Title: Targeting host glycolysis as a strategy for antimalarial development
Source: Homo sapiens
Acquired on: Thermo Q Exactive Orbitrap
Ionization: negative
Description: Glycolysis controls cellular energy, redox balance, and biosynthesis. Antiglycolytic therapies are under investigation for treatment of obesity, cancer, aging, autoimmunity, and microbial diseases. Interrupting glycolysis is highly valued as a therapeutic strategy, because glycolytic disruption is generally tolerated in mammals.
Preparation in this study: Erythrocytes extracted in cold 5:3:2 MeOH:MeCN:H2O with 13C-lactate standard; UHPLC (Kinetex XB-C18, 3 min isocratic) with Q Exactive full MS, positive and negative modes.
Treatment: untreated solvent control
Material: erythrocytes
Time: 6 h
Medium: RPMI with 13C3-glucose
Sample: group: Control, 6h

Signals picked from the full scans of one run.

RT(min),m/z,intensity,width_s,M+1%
0.08,124.002,7.4e3,9,-
0.14,173.046,6.8e3,13,-
0.14,208.072,6.4e3,8,-
0.14,201.112,6.3e3,5,-
0.14,148.024,6.1e3,16,-
0.14,187.133,5.7e3,7,-
0.16,129.065,8.2e3,60,-
0.16,171.065,7.8e3,11,-
0.17,63.991,7.0e3,8,-
0.17,190.985,6.6e3,13,-
0.20,106.917,8.4e3,6,-
0.20,116.931,7.2e3,3,-
0.21,91.930,8.0e3,5,-
0.22,275.966,5.4e3,4,-
0.23,115.030,7.2e3,22,-
0.23,197.092,5.9e3,8,-
0.25,164.034,7.7e3,9,-
0.25,97.028,7.5e3,17,-
0.25,143.020,7.2e3,11,-
0.25,191.073,5.2e3,8,-
0.26,194.988,7.8e3,57,-
0.26,61.988,7.7e3,13,-
0.27,211.133,6.6e3,6,-
0.27,83.049,6.0e3,7,-
0.29,73.039,8.1e3,39,-
0.30,173.117,7.5e3,18,-
0.30,123.038,6.1e3,8,-
0.31,137.053,7.4e3,13,-
0.31,434.266,6.9e3,10,-
0.31,77.012,6.7e3,6,-
0.31,238.119,6.5e3,8,-
0.33,188.971,8.1e3,17,-
0.35,115.001,6.8e3,22,-
0.37,125.023,8.3e3,21,-
0.37,207.105,8.3e3,11,-
0.38,275.966,7.6e3,12,-
0.38,192.077,6.6e3,9,-
0.38,178.050,6.3e3,13,-
0.38,141.010,5.7e3,9,-
0.39,106.979,6.9e3,14,-
0.41,187.071,7.7e3,13,-
0.41,116.931,7.5e3,6,-
0.41,191.073,6.6e3,10,-
0.41,121.050,6.0e3,17,-
0.43,123.044,6.7e3,6,-
0.45,185.056,6.8e3,24,-
0.45,143.081,6.3e3,9,-
0.45,142.086,5.5e3,7,-
0.46,219.098,8.4e3,30,-
0.46,187.096,7.7e3,10,-
0.46,193.061,6.6e3,17,-
0.46,167.081,6.2e3,14,-
0.49,169.122,6.3e3,13,-
0.50,116.919,8.1e3,7,-
0.50,197.092,7.9e3,12,-
0.50,99.055,7.4e3,6,-
0.50,178.050,5.9e3,12,-
0.51,69.009,7.2e3,24,-
0.51,148.039,7.0e3,23,-
0.51,308.072,6.9e3,16,-
0.51,198.051,6.9e3,13,-
0.51,190.985,6.5e3,10,-
0.51,237.062,5.9e3,6,-
0.53,121.050,6.6e3,9,-
0.53,260.104,6.4e3,20,-
0.54,219.006,8.2e3,9,-
0.54,187.071,8.0e3,8,-
0.54,211.133,7.7e3,9,-
0.54,180.049,7.4e3,24,-
0.54,164.070,6.9e3,13,-
0.55,151.061,7.6e3,9,-
0.55,137.054,6.3e3,7,-
0.57,131.008,8.0e3,13,-
0.58,183.040,7.8e3,14,-
0.59,223.028,6.3e3,6,-
0.60,318.974,7.9e3,16,-
0.60,168.077,7.8e3,9,-
0.60,103.030,7.7e3,6,-
0.60,151.014,6.5e3,15,-
0.60,130.058,5.6e3,10,-
0.62,218.958,8.0e3,9,-
0.62,61.988,7.3e3,19,-
0.63,250.144,7.2e3,32,-
0.64,210.060,7.7e3,29,-
0.64,143.081,7.6e3,24,-
0.64,217.853,6.6e3,25,-
0.64,235.046,6.3e3,12,-
0.64,163.039,6.2e3,13,-
0.66,143.990,7.5e3,42,-
0.66,130.094,7.3e3,19,-
0.66,191.074,6.3e3,9,-
0.67,239.103,8.3e3,11,-
0.67,118.049,7.1e3,6,-
0.68,187.133,7.2e3,6,-
0.70,106.979,7.4e3,31,-
0.70,115.000,7.0e3,3,-
0.71,157.010,8.0e3,40,-
0.71,162.102,7.3e3,9,-
0.71,180.065,6.6e3,10,-
0.71,189.077,6.5e3,6,-
0.74,123.044,7.0e3,29,-
0.74,61.988,6.5e3,7,-
0.74,219.007,6.2e3,6,-
0.75,160.060,7.7e3,7,-
0.75,183.040,7.6e3,9,-
0.75,164.034,7.6e3,31,-
0.75,264.160,7.3e3,10,-
0.76,275.966,6.0e3,5,-
0.77,232.869,7.9e3,18,-
0.77,108.055,5.3e3,7,-
0.79,134.895,8.3e3,8,-
0.79,187.071,8.1e3,23,-
0.80,151.061,7.9e3,20,-
0.80,101.006,7.5e3,9,-
0.80,173.056,7.4e3,6,-
0.80,61.988,6.9e3,6,-
0.80,178.050,6.6e3,7,-
0.80,168.065,6.5e3,15,-
0.80,143.008,6.4e3,9,-
0.80,205.072,6.1e3,9,-
0.80,113.053,5.9e3,9,-
0.81,102.062,7.1e3,9,-
0.81,305.023,6.0e3,10,-
0.83,168.077,6.3e3,17,-
0.84,161.063,8.1e3,21,-
0.84,89.924,6.6e3,7,-
0.85,68.014,7.5e3,3,-
0.85,118.049,6.5e3,13,-
0.87,61.988,6.6e3,3,-
0.88,209.056,6.4e3,7,-
0.89,155.070,7.3e3,56,-
0.91,187.096,8.0e3,25,-
0.91,434.265,7.9e3,13,-
0.91,210.920,7.4e3,13,-
0.91,505.988,7.3e3,10,-
0.91,148.024,6.5e3,10,-
0.91,180.065,6.3e3,6,-
0.91,141.010,5.7e3,6,-
0.91,85.999,5.5e3,6,-
0.92,172.957,7.3e3,32,-
0.92,240.081,6.9e3,8,-
0.92,167.081,6.9e3,6,-
0.92,308.072,5.9e3,5,-
0.92,202.025,5.6e3,9,-
0.93,172.097,6.9e3,5,-
0.93,173.046,6.3e3,16,-
0.93,170.027,6.2e3,7,-
0.93,198.051,6.0e3,18,-
0.93,115.001,5.6e3,9,-
0.95,106.917,8.1e3,44,-
0.95,124.002,6.6e3,12,-
0.95,188.971,6.6e3,17,-
0.96,200.173,8.1e3,44,-
0.96,208.061,7.7e3,6,-
0.96,162.102,7.4e3,17,-
0.96,101.006,6.9e3,7,-
0.96,242.220,6.4e3,3,-
0.96,187.133,6.3e3,7,-
0.97,143.020,8.3e3,6,-
0.97,102.062,8.1e3,8,-
0.97,169.122,8.1e3,16,-
0.97,193.061,6.7e3,11,-
0.99,99.055,6.4e3,5,-
1.00,197.092,7.6e3,19,-
1.00,219.098,7.1e3,13,-
1.00,91.930,6.3e3,10,-
1.01,145.050,8.2e3,10,-
1.01,125.927,7.2e3,31,-
1.01,190.985,6.1e3,11,-
1.01,121.050,6.0e3,5,-
1.02,165.058,7.6e3,16,-
1.02,125.023,7.3e3,10,-
1.02,73.039,7.2e3,18,-
1.02,142.061,6.4e3,5,-
1.04,173.117,8.2e3,27,-
1.04,250.144,6.5e3,9,-
1.04,80.000,6.5e3,11,-
1.04,264.160,6.3e3,13,-
1.04,165.029,6.2e3,9,-
1.04,205.072,5.1e3,4,-
1.05,154.995,7.1e3,47,-
1.05,113.053,5.8e3,5,-
1.57,102.062,8.3e3,8,-
1.66,116.042,8.3e3,8,-
1.67,169.024,7.5e3,5,-
1.70,129.065,7.6e3,7,-
1.73,155.070,7.1e3,6,-
1.75,225.087,7.8e3,9,-
1.75,106.979,7.1e3,7,-
1.77,269.248,7.6e3,8,-
1.77,152.070,7.4e3,6,-
1.77,185.081,7.3e3,5,-
1.77,392.965,7.1e3,9,-
1.77,195.051,6.8e3,17,-
1.78,185.056,7.2e3,16,-
1.79,109.998,7.8e3,26,-
1.81,169.122,7.4e3,9,-
1.81,190.985,7.0e3,6,-
1.83,144.040,7.4e3,9,-
1.83,219.175,7.3e3,12,-
1.85,125.070,8.0e3,6,-
1.87,195.077,7.5e3,13,-
1.87,74.031,7.5e3,22,-
1.87,232.997,7.1e3,16,-
1.88,97.028,8.1e3,17,-
1.90,239.103,8.4e3,8,-
1.90,168.077,7.5e3,6,-
1.90,131.008,6.7e3,6,-
1.92,88.010,7.5e3,19,-
1.92,393.962,7.4e3,9,-
1.92,204.026,6.7e3,6,-
1.94,113.053,7.7e3,6,-
1.94,86.000,7.5e3,18,-
1.95,155.106,8.2e3,46,-
1.95,150.888,7.0e3,6,-
1.95,173.056,5.9e3,5,-
1.96,228.204,7.2e3,17,-
2.00,115.021,7.3e3,13,-
2.03,152.070,8.1e3,14,-
2.03,108.055,6.2e3,6,-
2.04,144.040,7.4e3,14,-
2.04,264.952,6.1e3,6,-
2.04,82.016,6.0e3,5,-
2.06,269.248,6.9e3,10,-
2.06,123.044,6.7e3,6,-
2.07,183.040,7.0e3,14,-
2.07,173.081,6.6e3,6,-
2.08,125.070,8.4e3,24,-
2.08,127.997,7.6e3,10,-
2.08,87.035,7.2e3,15,-
2.08,88.047,7.0e3,17,-
2.08,192.077,6.2e3,6,-
2.10,97.028,8.2e3,20,-
2.11,102.063,8.0e3,44,-
2.11,130.094,7.2e3,10,-
2.14,94.039,8.1e3,17,-
2.14,205.072,7.0e3,8,-
2.14,225.087,6.2e3,9,-
2.15,197.092,8.0e3,8,-
2.15,150.888,7.0e3,13,-
2.16,173.117,7.8e3,39,-
2.16,200.173,7.4e3,9,-
2.16,155.070,7.3e3,22,-
2.18,195.077,8.3e3,21,-
2.18,125.023,8.0e3,12,-
2.18,215.041,7.8e3,29,-
2.18,219.175,7.5e3,33,-
2.18,91.930,6.9e3,9,-
2.18,157.011,6.5e3,28,-
2.22,116.919,6.5e3,7,-
2.22,178.050,6.0e3,5,-
2.23,185.056,8.0e3,8,-
2.23,151.061,7.5e3,8,-
2.23,109.998,7.4e3,10,-
2.23,190.985,6.9e3,11,-
2.23,147.040,6.7e3,12,-
2.23,141.010,6.5e3,5,-
2.23,186.051,5.9e3,6,-
2.24,88.010,6.8e3,13,-
2.24,149.023,6.6e3,14,-
2.24,285.083,6.4e3,10,-
2.27,201.112,7.3e3,9,-
2.29,172.097,6.1e3,7,-
2.31,160.060,6.5e3,5,-
2.32,194.988,8.4e3,22,-
2.32,260.104,5.8e3,10,-
2.33,267.065,7.3e3,16,-
2.33,116.931,6.4e3,6,-
2.35,106.979,6.7e3,15,-
2.35,318.974,6.2e3,14,-
2.36,125.927,6.2e3,4,-
2.36,123.030,5.8e3,3,-
2.36,178.050,5.6e3,7,-
2.37,127.997,7.4e3,7,-
2.39,130.094,6.7e3,7,-
2.39,205.072,5.6e3,4,-
2.41,95.979,7.4e3,16,-
2.43,123.044,7.1e3,14,-
2.44,129.065,8.2e3,15,-
2.44,225.087,7.6e3,10,-
2.44,109.022,6.8e3,7,-
2.44,60.007,6.8e3,21,-
2.45,118.931,6.9e3,10,-
2.47,141.010,6.1e3,6,-
2.48,148.039,8.1e3,37,-
2.48,197.092,7.0e3,7,-
2.49,118.049,7.5e3,26,-
2.49,204.063,7.3e3,14,-
2.49,168.077,5.9e3,5,-
2.51,101.006,6.6e3,9,-
2.52,108.055,8.4e3,6,-
2.52,77.011,6.5e3,6,-
2.53,167.056,8.4e3,26,-
2.53,434.265,7.5e3,9,-
2.53,186.051,6.7e3,6,-
2.53,185.056,6.5e3,7,-
2.53,341.031,6.4e3,5,-
2.53,225.062,6.3e3,6,-
2.55,129.065,7.9e3,13,-
2.55,125.927,6.9e3,10,-
2.55,87.035,6.4e3,9,-
2.55,91.930,6.2e3,13,-
2.56,338.060,8.3e3,11,-
2.56,143.020,6.9e3,12,-
2.56,198.051,6.8e3,24,-
2.56,142.086,6.4e3,16,-
2.57,195.077,7.0e3,13,-
2.57,171.065,6.4e3,7,-
2.57,118.968,6.2e3,6,-
2.57,211.133,6.0e3,10,-
2.60,219.007,7.2e3,16,-
2.61,121.050,6.9e3,13,-
2.63,173.056,7.2e3,6,-
2.63,138.038,6.9e3,10,-
2.63,109.022,6.9e3,5,-
2.63,191.073,6.7e3,6,-
2.64,131.008,6.7e3,10,-
2.64,347.039,6.6e3,4,-
2.65,240.081,7.5e3,10,-
2.68,163.039,7.3e3,6,-
2.68,168.065,6.7e3,3,-
2.68,118.968,6.1e3,4,-
2.69,86.000,8.1e3,26,-
2.71,74.031,6.5e3,16,-
2.72,269.248,8.0e3,37,-
2.72,116.931,7.5e3,9,-
2.72,173.046,6.9e3,6,-
2.72,192.077,6.9e3,23,-
2.72,113.053,6.8e3,8,-
2.73,142.013,7.5e3,39,-
2.75,183.040,8.3e3,6,-
2.75,190.985,7.7e3,5,-
2.75,141.010,7.5e3,15,-
2.75,115.002,7.2e3,6,-
2.75,99.055,6.9e3,14,-
2.75,209.067,6.7e3,9,-
2.75,75.035,6.7e3,21,-
2.76,434.266,7.3e3,13,-
2.77,103.029,7.7e3,18,-
2.79,260.104,7.5e3,15,-
2.79,123.044,6.2e3,7,-
2.80,185.056,8.4e3,9,-
2.80,211.133,7.9e3,6,-
2.80,102.063,7.9e3,20,-
2.80,143.081,7.1e3,11,-
2.80,123.030,6.6e3,5,-
2.80,151.014,5.9e3,11,-
2.80,318.974,5.8e3,13,-
2.81,218.958,8.1e3,9,-
2.84,172.097,7.1e3,7,-
2.85,138.038,6.4e3,10,-
2.85,213.925,5.9e3,6,-
2.87,88.047,5.9e3,4,-
2.93,187.071,6.9e3,9,-
2.95,205.072,7.0e3,9,-
2.95,107.925,5.8e3,6,-
